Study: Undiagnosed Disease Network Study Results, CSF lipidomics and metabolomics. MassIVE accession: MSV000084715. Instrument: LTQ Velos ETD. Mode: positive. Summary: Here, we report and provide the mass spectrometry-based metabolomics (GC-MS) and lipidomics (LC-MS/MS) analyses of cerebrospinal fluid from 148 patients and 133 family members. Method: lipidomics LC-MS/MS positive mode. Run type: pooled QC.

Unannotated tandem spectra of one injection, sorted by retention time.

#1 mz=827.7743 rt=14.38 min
344.794 (25), 385.274 (26), 483.338 (41), 514.271 (46), 529.158 (100), 545.436 (26), 546.355 (36), 590.217 (53), 697.488 (26), 743.024 (31), 764.814 (25), 767.446 (40), 768.339 (55), 769.548 (33), 770.447 (19), 809.073 (38), 809.743 (84), 819.231 (19)

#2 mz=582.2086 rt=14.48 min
237.065 (29), 311.074 (5), 355.187 (2), 371.117 (7), 385.187 (2), 497.178 (3), 521.413 (4), 522.505 (2), 523.318 (3), 524.305 (2), 525.318 (3), 526.268 (3), 532.130 (6), 533.167 (100), 546.251 (2), 563.576 (5), 564.336 (7), 565.378 (7)

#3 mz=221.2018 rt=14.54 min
111.115 (6), 113.126 (3), 125.082 (9), 133.100 (4), 135.079 (4), 161.152 (16), 163.209 (17), 165.072 (5), 175.212 (28), 177.195 (4), 179.207 (14), 186.151 (4), 198.004 (3), 203.109 (100), 204.110 (21)

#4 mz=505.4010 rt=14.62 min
256.225 (7), 384.296 (9), 385.330 (11), 407.300 (100), 408.389 (17), 417.189 (17), 421.156 (8), 431.400 (8), 443.314 (9), 445.350 (22), 446.250 (10), 447.234 (15), 459.338 (13), 461.293 (16), 469.301 (9), 487.285 (99), 488.317 (49), 497.119 (76)

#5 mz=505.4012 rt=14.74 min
285.214 (10), 316.976 (9), 334.267 (9), 377.289 (10), 386.191 (8), 387.114 (10), 391.225 (12), 405.286 (11), 406.985 (12), 408.155 (17), 428.317 (12), 445.279 (49), 446.142 (8), 447.227 (20), 459.369 (21), 487.367 (86), 488.348 (67), 497.031 (100)

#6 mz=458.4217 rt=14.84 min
156.200 (1), 174.135 (11), 325.318 (28), 440.437 (4), 441.292 (3), 449.923 (1), 458.417 (100)

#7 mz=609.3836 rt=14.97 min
419.208 (23), 461.331 (7), 475.444 (26), 477.291 (7), 479.334 (10), 509.459 (7), 521.227 (9), 527.419 (9), 535.151 (10), 549.223 (39), 550.099 (7), 551.386 (23), 553.468 (8), 573.086 (9), 590.750 (12), 591.486 (55), 592.447 (16), 609.382 (100)

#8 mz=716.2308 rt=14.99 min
147.066 (2), 149.045 (9), 207.033 (3), 221.085 (4), 223.065 (14), 225.044 (8), 237.080 (65), 267.000 (12), 281.052 (24), 285.011 (22), 299.063 (17), 311.098 (3), 341.019 (45), 355.071 (100), 359.030 (30), 371.104 (5), 415.042 (2), 429.091 (14)

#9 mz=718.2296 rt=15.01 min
149.046 (16), 223.064 (17), 237.080 (100), 238.081 (29), 239.077 (34), 281.053 (31), 283.050 (18), 285.010 (30), 299.062 (20), 341.019 (47), 342.021 (22), 343.016 (48), 355.071 (91), 356.071 (40), 357.069 (99), 359.028 (34), 361.028 (41), 431.091 (17)

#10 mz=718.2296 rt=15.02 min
299.080 (3), 355.126 (4), 357.109 (7), 371.073 (8), 372.192 (4), 373.064 (9), 429.110 (11), 430.219 (10), 431.079 (27), 445.099 (10), 446.104 (7), 447.110 (19), 521.195 (4), 653.094 (9), 667.391 (3), 669.056 (100), 682.524 (5), 683.246 (35)

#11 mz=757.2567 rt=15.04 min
475.284 (32), 511.271 (18), 567.685 (22), 627.415 (29), 643.425 (19), 671.842 (40), 681.303 (24), 683.631 (21), 697.323 (70), 698.510 (46), 699.401 (34), 701.405 (19), 713.069 (23), 721.233 (29), 738.668 (38), 739.521 (100), 740.649 (24), 741.701 (22)

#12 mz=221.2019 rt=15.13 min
109.133 (7), 111.090 (7), 123.129 (6), 125.147 (5), 133.136 (6), 136.002 (6), 147.182 (6), 151.133 (9), 161.204 (28), 162.034 (7), 165.089 (12), 175.168 (21), 177.145 (9), 178.207 (5), 179.207 (9), 193.147 (10), 203.107 (100), 204.141 (20)

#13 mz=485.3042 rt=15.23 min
123.042 (22), 123.117 (19), 125.846 (15), 181.084 (51), 207.184 (12), 209.079 (23), 223.095 (14), 237.109 (12), 253.142 (27), 256.264 (24), 274.191 (13), 284.719 (13), 302.708 (14), 340.323 (100), 341.325 (22), 353.191 (24), 357.140 (11), 450.147 (14)

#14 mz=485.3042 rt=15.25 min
255.132 (14), 295.168 (12), 297.114 (12), 340.403 (12), 341.256 (14), 353.244 (25), 355.255 (18), 359.243 (12), 367.223 (14), 381.236 (16), 397.253 (19), 411.187 (22), 425.242 (51), 427.295 (47), 466.436 (22), 467.357 (100), 468.284 (32), 476.985 (15)

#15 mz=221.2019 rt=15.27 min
113.117 (6), 136.962 (5), 147.040 (4), 159.038 (5), 161.120 (19), 162.058 (7), 163.199 (13), 165.211 (16), 175.171 (37), 177.213 (15), 179.174 (20), 193.180 (11), 203.232 (100), 204.173 (24)

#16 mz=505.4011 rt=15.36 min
283.211 (11), 285.228 (5), 347.101 (5), 355.423 (5), 374.173 (5), 421.251 (7), 424.089 (6), 431.400 (9), 445.323 (8), 447.151 (5), 469.318 (5), 470.348 (6), 477.459 (7), 486.496 (5), 487.416 (34), 488.513 (19), 496.918 (73), 505.405 (100)

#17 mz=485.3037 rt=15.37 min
123.041 (70), 133.086 (45), 137.058 (43), 164.922 (59), 181.085 (100), 183.063 (47), 195.099 (62), 239.127 (50), 255.121 (42), 295.152 (44), 325.160 (49), 329.172 (80), 330.178 (65), 353.195 (81), 411.234 (39), 425.251 (36), 432.983 (31), 482.123 (39)

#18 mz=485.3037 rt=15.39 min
269.102 (11), 295.121 (18), 311.175 (13), 313.061 (12), 339.352 (17), 353.173 (21), 355.227 (25), 359.332 (16), 383.093 (13), 397.223 (23), 399.737 (12), 411.349 (19), 425.079 (98), 426.220 (18), 427.155 (37), 466.418 (29), 467.302 (100), 468.388 (29)

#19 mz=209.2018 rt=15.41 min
83.112 (3), 100.093 (12), 109.147 (3), 123.158 (2), 124.060 (8), 125.142 (4), 133.112 (1), 139.106 (19), 147.055 (2), 149.106 (38), 151.188 (9), 153.155 (14), 163.115 (8), 167.110 (35), 173.170 (5), 177.197 (3), 191.109 (100), 192.204 (16)

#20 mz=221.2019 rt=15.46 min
109.085 (2), 111.086 (1), 113.106 (1), 133.140 (1), 150.167 (1), 151.133 (1), 161.135 (4), 163.163 (2), 165.201 (2), 175.163 (4), 177.181 (2), 179.182 (3), 185.205 (1), 193.198 (1), 203.150 (17), 204.240 (2), 221.205 (100)

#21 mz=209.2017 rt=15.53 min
113.095 (4), 121.042 (3), 124.161 (11), 138.163 (3), 149.021 (41), 151.167 (11), 152.147 (29), 153.166 (14), 163.177 (10), 167.139 (31), 177.176 (4), 182.174 (46), 191.075 (100)

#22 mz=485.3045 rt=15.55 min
253.157 (18), 297.182 (13), 325.091 (12), 353.237 (26), 355.187 (23), 359.121 (25), 397.231 (12), 400.961 (14), 411.308 (14), 425.240 (57), 426.421 (19), 427.225 (26), 443.140 (12), 449.269 (13), 466.415 (14), 467.397 (100), 468.420 (30), 476.283 (14)

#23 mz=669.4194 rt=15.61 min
339.358 (10), 349.192 (9), 381.227 (10), 423.344 (9), 521.345 (9), 523.331 (9), 537.356 (9), 539.395 (20), 595.241 (10), 606.089 (11), 609.436 (35), 610.450 (14), 611.423 (100), 613.325 (19), 623.416 (9), 633.575 (17), 651.467 (48), 652.303 (12)

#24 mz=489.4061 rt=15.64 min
109.102 (7), 117.885 (4), 167.071 (48), 193.087 (4), 207.102 (10), 217.124 (6), 221.117 (6), 223.082 (4), 235.130 (4), 267.124 (4), 283.115 (4), 291.199 (4), 317.108 (13), 335.119 (6), 364.360 (6), 413.348 (7), 431.354 (100)

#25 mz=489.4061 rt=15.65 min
211.076 (1), 255.044 (2), 357.323 (3), 359.245 (2), 377.244 (3), 401.230 (2), 406.876 (2), 415.205 (2), 429.236 (6), 431.332 (100), 433.348 (3), 445.240 (2), 453.244 (3), 457.335 (2), 470.379 (3), 471.364 (19), 472.262 (7), 480.837 (2)

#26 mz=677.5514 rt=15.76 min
125.000 (1), 184.074 (100), 185.078 (27), 186.078 (13)

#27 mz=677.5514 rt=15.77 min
184.080 (100), 185.057 (31), 186.056 (14), 658.657 (3), 659.623 (11)

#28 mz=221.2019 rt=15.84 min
123.035 (9), 125.046 (7), 137.176 (8), 147.095 (6), 149.131 (5), 161.127 (10), 162.064 (6), 165.178 (22), 179.198 (23), 193.220 (4), 203.149 (100), 204.203 (19)

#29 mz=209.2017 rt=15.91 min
71.046 (2), 108.931 (5), 113.109 (8), 133.091 (3), 135.110 (5), 149.058 (37), 150.187 (2), 151.188 (18), 152.171 (32), 167.035 (42), 168.050 (4), 177.115 (5), 181.147 (5), 182.227 (60), 191.063 (100), 192.232 (27)

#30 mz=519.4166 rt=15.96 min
253.314 (10), 255.253 (9), 387.236 (9), 389.418 (13), 431.191 (18), 434.247 (11), 435.161 (11), 443.271 (12), 445.209 (12), 459.257 (36), 460.103 (11), 461.327 (36), 469.525 (9), 483.356 (10), 484.309 (13), 501.393 (100), 502.414 (22), 513.373 (12)

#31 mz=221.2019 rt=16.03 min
121.119 (6), 124.974 (11), 136.171 (6), 149.142 (4), 161.126 (13), 162.112 (11), 163.185 (23), 164.989 (12), 175.174 (24), 193.202 (14), 203.138 (100), 204.249 (20)

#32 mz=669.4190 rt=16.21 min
113.912 (7), 118.009 (5), 174.889 (5), 219.822 (6), 293.927 (6), 363.256 (5), 387.092 (10), 499.241 (98), 500.247 (36), 532.343 (5), 537.104 (6), 555.304 (100), 556.308 (34), 561.084 (5), 599.287 (5), 611.366 (21), 612.372 (8), 660.770 (5)

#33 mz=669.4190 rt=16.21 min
311.118 (4), 481.299 (3), 494.984 (3), 537.343 (6), 544.482 (6), 545.555 (6), 571.609 (4), 581.388 (6), 592.658 (4), 601.442 (4), 609.341 (8), 611.384 (100), 612.174 (7), 625.068 (3), 637.633 (8), 639.087 (3), 651.414 (10), 652.346 (7)

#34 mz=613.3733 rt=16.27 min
443.179 (2), 444.183 (8), 445.185 (10), 499.242 (6), 500.245 (46), 501.248 (100), 556.308 (6), 557.311 (29), 613.374 (3)

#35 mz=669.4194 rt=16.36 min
325.171 (7), 365.328 (6), 367.269 (13), 379.178 (10), 381.259 (10), 425.059 (10), 445.782 (7), 481.408 (15), 494.204 (14), 539.414 (10), 581.566 (12), 596.571 (6), 609.371 (21), 611.527 (100), 623.647 (7), 625.673 (6), 651.499 (23), 654.322 (6)

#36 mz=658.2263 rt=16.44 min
163.061 (6), 165.058 (1), 181.071 (1), 237.080 (100), 238.081 (31), 239.077 (42), 281.050 (1), 311.099 (6), 312.100 (3), 313.097 (4)

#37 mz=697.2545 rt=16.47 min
341.349 (15), 393.259 (14), 509.238 (15), 525.233 (14), 539.276 (22), 547.219 (14), 567.399 (16), 599.524 (13), 609.407 (16), 611.720 (12), 615.195 (13), 635.452 (12), 637.166 (55), 638.607 (100), 653.074 (14), 678.909 (57), 679.544 (92), 680.491 (26)

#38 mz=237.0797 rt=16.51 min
109.147 (7), 113.092 (3), 121.117 (5), 123.149 (5), 138.172 (12), 149.048 (5), 163.214 (3), 175.169 (4), 177.197 (22), 179.123 (27), 193.184 (3), 195.206 (7), 201.206 (6), 205.184 (4), 219.248 (100), 220.241 (18)

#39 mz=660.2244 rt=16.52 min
163.061 (6), 165.058 (3), 186.888 (1), 209.032 (1), 237.080 (87), 238.081 (48), 239.077 (100), 240.078 (22), 241.073 (12), 283.050 (2), 287.928 (1), 311.099 (3), 312.102 (3), 313.096 (7), 314.097 (3), 315.093 (1), 357.070 (1), 490.712 (1)

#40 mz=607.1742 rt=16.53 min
149.045 (18), 163.061 (100), 181.072 (19), 207.033 (6), 221.085 (10), 225.044 (18), 237.080 (57), 239.096 (3), 241.039 (4), 281.052 (30), 297.048 (4), 299.063 (20), 311.099 (23), 341.019 (6), 355.071 (4), 359.030 (4), 385.118 (4), 495.268 (11)

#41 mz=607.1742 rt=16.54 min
133.032 (7), 149.005 (4), 163.048 (71), 180.981 (7), 207.144 (4), 237.001 (100), 255.274 (4), 281.006 (4), 311.070 (76), 355.088 (2), 385.062 (86), 429.082 (2), 495.400 (2), 546.600 (2), 547.343 (2), 549.424 (3), 551.305 (39), 589.186 (12)

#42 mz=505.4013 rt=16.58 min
375.174 (5), 407.045 (5), 417.231 (7), 421.218 (6), 431.156 (5), 443.486 (6), 445.256 (13), 446.325 (4), 447.350 (8), 461.097 (7), 462.264 (4), 469.198 (9), 470.173 (5), 487.343 (59), 488.380 (32), 496.834 (26), 497.508 (10), 505.398 (100)

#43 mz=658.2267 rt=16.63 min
97.917 (1), 133.087 (1), 136.046 (1), 155.178 (1), 163.061 (7), 164.977 (1), 171.876 (1), 181.072 (2), 237.080 (100), 238.081 (30), 239.076 (35), 267.163 (1), 277.107 (1), 311.098 (4), 312.097 (3), 313.096 (4), 313.686 (1), 481.103 (1)

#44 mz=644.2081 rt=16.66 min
207.097 (2), 223.084 (1), 237.040 (100), 299.066 (2), 311.022 (17), 331.172 (1), 355.098 (2), 371.137 (12), 373.139 (2), 385.065 (6), 459.217 (4), 583.471 (1), 584.374 (2), 585.386 (2), 600.298 (1), 625.815 (2), 626.556 (5), 627.496 (15)

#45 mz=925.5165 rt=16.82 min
280.974 (25), 298.991 (25), 341.306 (49), 343.196 (100), 361.275 (7), 399.222 (16), 459.220 (14), 477.231 (12), 479.189 (16), 547.236 (6), 567.204 (5), 621.272 (4), 627.537 (6), 639.284 (8), 641.242 (4), 659.253 (8), 781.472 (10), 925.515 (41)

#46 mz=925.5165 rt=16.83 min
298.949 (40), 341.299 (15), 343.175 (49), 399.214 (10), 459.222 (5), 479.196 (29), 533.262 (6), 567.221 (25), 585.194 (37), 621.273 (26), 627.617 (6), 641.277 (17), 659.254 (6), 665.517 (100), 683.496 (28), 763.493 (7), 781.531 (11), 907.577 (18)

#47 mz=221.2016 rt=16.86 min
109.148 (6), 123.126 (4), 133.114 (8), 136.139 (5), 147.190 (5), 161.178 (15), 163.151 (16), 165.126 (10), 177.190 (8), 179.031 (20), 193.094 (10), 203.145 (100), 204.197 (7), 206.177 (7)

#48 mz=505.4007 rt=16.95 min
283.159 (7), 289.297 (4), 299.829 (7), 300.939 (4), 311.196 (4), 355.077 (6), 405.303 (4), 416.983 (10), 431.304 (5), 445.131 (16), 446.288 (10), 447.165 (13), 459.382 (4), 473.447 (6), 487.298 (46), 488.317 (23), 497.110 (56), 505.406 (100)

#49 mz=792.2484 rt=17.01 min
184.052 (18), 281.093 (6), 371.099 (7), 372.223 (5), 373.107 (5), 429.114 (6), 430.117 (5), 431.079 (16), 446.182 (5), 447.143 (8), 503.104 (13), 504.156 (13), 505.164 (30), 521.129 (6), 727.159 (5), 742.210 (19), 743.243 (100), 757.222 (27)

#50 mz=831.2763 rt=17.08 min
120.966 (4), 125.000 (3), 146.982 (25), 184.074 (100), 185.077 (8), 222.015 (14), 227.932 (2), 293.891 (3), 528.472 (5), 610.587 (3), 625.512 (6), 646.495 (11), 647.493 (45), 648.499 (9), 652.461 (4), 659.561 (3), 663.519 (2), 771.485 (8)

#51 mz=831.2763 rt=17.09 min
184.122 (11), 222.059 (5), 646.725 (4), 647.518 (13), 648.682 (3), 689.459 (2), 711.634 (11), 729.624 (2), 730.581 (2), 749.348 (2), 769.893 (2), 770.737 (17), 771.555 (100), 772.517 (28), 795.697 (4), 799.878 (2), 812.746 (4), 813.714 (6)

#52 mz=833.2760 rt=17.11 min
184.061 (100), 185.039 (7), 356.072 (9), 713.466 (9), 745.628 (30), 746.546 (19), 747.516 (26), 748.539 (19), 758.103 (7), 759.565 (11), 773.706 (33), 774.762 (9), 775.525 (7), 797.576 (9), 803.137 (9), 814.344 (9), 815.656 (74), 816.577 (16)

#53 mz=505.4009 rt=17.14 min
283.296 (5), 355.073 (4), 385.234 (4), 405.301 (4), 417.338 (8), 445.328 (22), 447.130 (14), 459.442 (5), 461.152 (4), 469.427 (6), 470.277 (5), 473.497 (6), 486.724 (12), 487.395 (35), 488.278 (23), 488.966 (4), 497.017 (51), 505.398 (100)

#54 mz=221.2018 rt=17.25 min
113.088 (5), 123.079 (8), 133.132 (4), 161.128 (27), 162.030 (7), 163.213 (12), 165.048 (6), 173.206 (4), 175.172 (21), 179.158 (17), 180.022 (5), 203.185 (100), 204.169 (19)

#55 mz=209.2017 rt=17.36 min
123.161 (3), 124.096 (5), 125.053 (1), 133.003 (1), 138.175 (1), 139.162 (10), 149.023 (19), 151.103 (4), 152.191 (16), 153.095 (5), 159.049 (1), 167.164 (18), 177.100 (2), 181.145 (2), 182.220 (24), 191.136 (40), 192.181 (10), 209.199 (100)

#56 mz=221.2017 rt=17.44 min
111.065 (1), 161.126 (2), 162.059 (1), 163.178 (4), 164.125 (2), 175.226 (1), 177.211 (1), 179.133 (2), 185.088 (1), 193.166 (2), 203.120 (11), 204.090 (2), 221.201 (100)

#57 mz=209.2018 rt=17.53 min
109.117 (3), 149.037 (67), 151.149 (12), 152.175 (45), 166.198 (12), 167.099 (49), 183.097 (3), 191.124 (100), 192.245 (27)

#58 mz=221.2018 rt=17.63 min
123.121 (5), 151.138 (9), 162.103 (5), 163.124 (16), 165.211 (12), 177.188 (10), 179.233 (16), 185.196 (5), 203.225 (100), 204.218 (18)

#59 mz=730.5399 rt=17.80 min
184.084 (100), 308.315 (2), 670.665 (3), 671.636 (2), 712.483 (4), 713.629 (4)

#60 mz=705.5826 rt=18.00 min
125.000 (2), 184.074 (100), 185.078 (25), 186.078 (10)

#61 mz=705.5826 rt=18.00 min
184.086 (100), 185.049 (26), 186.038 (10), 686.698 (5), 687.693 (12)

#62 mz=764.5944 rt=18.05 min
104.107 (36), 125.000 (4), 184.074 (100), 250.254 (3), 258.109 (3), 262.254 (22), 280.263 (2), 746.552 (7)

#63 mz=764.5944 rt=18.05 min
184.106 (13), 262.178 (10), 572.714 (1), 584.557 (25), 585.239 (1), 586.678 (3), 602.606 (9), 623.525 (3), 704.720 (1), 706.565 (58), 725.573 (8), 726.639 (2), 727.681 (1), 734.386 (19), 735.118 (2), 745.742 (1), 746.598 (100), 747.543 (1)

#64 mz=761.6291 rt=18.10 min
184.067 (60), 281.030 (14), 506.175 (15), 521.638 (11), 523.323 (23), 578.556 (22), 609.896 (15), 649.566 (11), 702.690 (20), 703.647 (100), 722.548 (10), 725.631 (41), 732.579 (27), 737.104 (13), 743.035 (24), 743.831 (35), 744.674 (67), 753.471 (28)

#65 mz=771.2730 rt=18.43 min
125.000 (2), 162.956 (57), 163.959 (2), 184.074 (100), 184.843 (1), 185.078 (2), 407.132 (1), 457.187 (1), 549.491 (8), 550.496 (5), 597.136 (1), 711.434 (16), 712.440 (8), 719.265 (1)

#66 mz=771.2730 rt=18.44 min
184.009 (6), 587.426 (3), 588.522 (1), 590.633 (1), 711.480 (100), 712.471 (47)

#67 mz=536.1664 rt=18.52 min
147.066 (15), 149.045 (53), 167.056 (6), 207.033 (2), 221.085 (15), 223.064 (10), 225.044 (4), 239.096 (4), 281.052 (100), 283.032 (1), 299.063 (67), 326.967 (16), 341.019 (16), 344.978 (20), 355.071 (3), 359.030 (10), 415.038 (36), 503.111 (1)

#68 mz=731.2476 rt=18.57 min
125.000 (2), 184.074 (100), 185.077 (14), 237.080 (19), 238.081 (8)

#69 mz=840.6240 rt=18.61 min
476.389 (3), 478.412 (2), 504.384 (6), 526.297 (6), 552.551 (2), 584.254 (2), 655.636 (100), 688.893 (3), 735.075 (2), 755.563 (47), 763.505 (3), 780.563 (21), 781.596 (10), 782.707 (76), 808.712 (16), 810.596 (3), 821.619 (4), 822.825 (4)

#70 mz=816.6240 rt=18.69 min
184.074 (100), 193.881 (4), 196.963 (5), 203.836 (5), 227.905 (5), 257.122 (6), 258.214 (5), 365.192 (5), 389.310 (8), 404.072 (4), 474.691 (4), 478.336 (12), 482.879 (5), 502.332 (13), 570.288 (6), 661.400 (5), 675.538 (12)

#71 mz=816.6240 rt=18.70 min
184.121 (6), 389.403 (3), 478.448 (8), 502.462 (9), 504.478 (4), 526.406 (4), 631.592 (21), 633.549 (4), 664.246 (2), 674.985 (7), 675.622 (100), 756.763 (5), 757.661 (9), 758.646 (100), 780.704 (4), 797.842 (3), 798.784 (4), 799.666 (17)

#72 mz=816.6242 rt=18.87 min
184.118 (7), 478.453 (3), 502.352 (10), 503.279 (2), 504.581 (4), 608.427 (3), 631.675 (13), 673.562 (2), 674.959 (5), 675.658 (19), 688.590 (4), 757.725 (14), 758.700 (100), 780.662 (3), 783.049 (2), 797.816 (3), 798.653 (2), 799.722 (10)

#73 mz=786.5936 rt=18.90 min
184.080 (100), 185.025 (27), 186.031 (9), 302.229 (3), 402.723 (3), 467.333 (3), 485.762 (1), 603.727 (2), 646.809 (1), 685.894 (1), 686.777 (7), 726.706 (1), 727.617 (3), 728.582 (3)

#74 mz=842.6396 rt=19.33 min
478.366 (8), 502.399 (4), 528.329 (17), 544.322 (5), 655.873 (3), 657.735 (9), 659.536 (3), 701.635 (21), 782.507 (13), 783.595 (100), 784.598 (63), 799.206 (3), 806.580 (3), 807.583 (3), 810.652 (13), 813.571 (3), 824.655 (6), 825.842 (3)
